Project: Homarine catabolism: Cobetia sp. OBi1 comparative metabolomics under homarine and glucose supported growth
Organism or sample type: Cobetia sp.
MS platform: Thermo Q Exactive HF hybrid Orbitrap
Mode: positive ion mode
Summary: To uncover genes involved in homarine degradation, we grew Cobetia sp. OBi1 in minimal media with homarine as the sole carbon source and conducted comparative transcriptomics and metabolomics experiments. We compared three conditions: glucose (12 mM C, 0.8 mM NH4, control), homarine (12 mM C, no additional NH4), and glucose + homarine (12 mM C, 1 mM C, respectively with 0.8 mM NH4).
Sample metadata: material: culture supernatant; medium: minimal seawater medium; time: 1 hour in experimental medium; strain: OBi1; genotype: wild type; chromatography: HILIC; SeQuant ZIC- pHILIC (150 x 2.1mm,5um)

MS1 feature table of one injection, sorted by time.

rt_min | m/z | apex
0.08 | 85.040 | 1.2e5
0.08 | 73.066 | 8.6e4
0.08 | 109.102 | 7.5e4
0.08 | 115.076 | 5.6e4
0.09 | 219.048 | 1.4e5
0.09 | 273.127 | 1.4e5
0.09 | 128.144 | 1.4e5
0.09 | 143.118 | 1.3e5
0.09 | 145.097 | 1.2e5
0.09 | 112.113 | 1.1e5
0.09 | 71.050 | 9.7e4
0.09 | 68.050 | 9.4e4
0.09 | 73.040 | 8.8e4
0.09 | 198.124 | 7.7e4
0.09 | 123.455 | 7.3e4
0.09 | 81.071 | 6.3e4
0.11 | 94.046 | 1.1e5
0.11 | 95.086 | 7.0e4
0.11 | 227.965 | 6.7e4
0.11 | 157.097 | 5.9e4
0.13 | 107.967 | 1.1e5
0.13 | 136.022 | 1.1e5
0.13 | 152.071 | 9.8e4
0.13 | 101.108 | 7.5e4
0.13 | 167.082 | 5.5e4
0.13 | 113.060 | 3.7e4
0.13 | 89.060 | 3.3e4
0.14 | 396.395 | 5.2e4
0.14 | 165.991 | 5.0e4
0.14 | 158.986 | 2.8e4
0.16 | 268.155 | 1.3e5
0.16 | 178.987 | 1.1e5
0.16 | 283.144 | 9.3e4
0.16 | 363.088 | 5.5e4
0.16 | 388.212 | 5.5e4
0.16 | 365.104 | 4.9e4
0.16 | 270.148 | 3.9e4
0.16 | 189.135 | 3.7e4
0.16 | 187.087 | 2.8e4
0.16 | 213.094 | 1.9e4
0.17 | 329.149 | 8.6e4
0.17 | 305.190 | 5.2e4
0.17 | 286.213 | 4.4e4
0.17 | 134.072 | 3.7e4
0.17 | 408.146 | 3.6e4
0.19 | 95.019 | 1.2e5
0.19 | 375.157 | 4.0e4
0.19 | 230.093 | 3.5e4
0.19 | 135.102 | 3.4e4
0.19 | 208.191 | 3.4e4
0.19 | 304.249 | 3.0e4
0.19 | 196.081 | 2.8e4
0.19 | 478.353 | 2.3e4
0.21 | 340.268 | 1.1e5
0.21 | 329.280 | 6.1e4
0.21 | 191.129 | 2.9e4
0.22 | 139.988 | 1.2e5
0.22 | 286.118 | 9.7e4
0.22 | 312.230 | 5.9e4
0.22 | 358.234 | 3.3e4
0.22 | 533.351 | 2.6e4
0.22 | 306.181 | 1.9e4
0.24 | 436.343 | 5.5e4
0.24 | 181.015 | 4.8e4
0.24 | 421.141 | 2.0e4
0.25 | 136.112 | 2.6e4
0.25 | 164.107 | 2.5e4
0.25 | 356.280 | 2.1e4
0.25 | 167.107 | 1.9e4
0.25 | 107.086 | 1.9e4
0.27 | 141.984 | 4.9e4
0.27 | 288.113 | 4.2e4
0.27 | 428.276 | 3.2e4
0.27 | 255.076 | 2.7e4
0.27 | 142.159 | 2.1e4
0.28 | 126.078 | 3.9e4
0.28 | 130.065 | 3.5e4
0.28 | 318.301 | 2.7e4
0.28 | 231.077 | 2.6e4
0.28 | 101.060 | 2.5e4
0.28 | 84.058 | 2.5e4
0.28 | 290.153 | 2.5e4
0.28 | 183.010 | 2.1e4
0.30 | 144.081 | 3.4e4
0.30 | 236.074 | 2.6e4
0.30 | 399.395 | 2.4e4
0.30 | 220.170 | 2.2e4
0.32 | 203.101 | 2.9e4
0.32 | 349.166 | 2.8e4
0.32 | 113.060 | 2.5e4
0.32 | 384.359 | 2.5e4
0.32 | 169.134 | 2.3e4
0.32 | 154.123 | 2.1e4
0.33 | 369.135 | 1.5e5
0.33 | 339.182 | 9.4e4
0.33 | 120.056 | 2.4e4
0.33 | 243.207 | 2.3e4
0.33 | 153.091 | 1.8e4
0.35 | 150.113 | 1.9e4
0.37 | 227.955 | 2.5e4
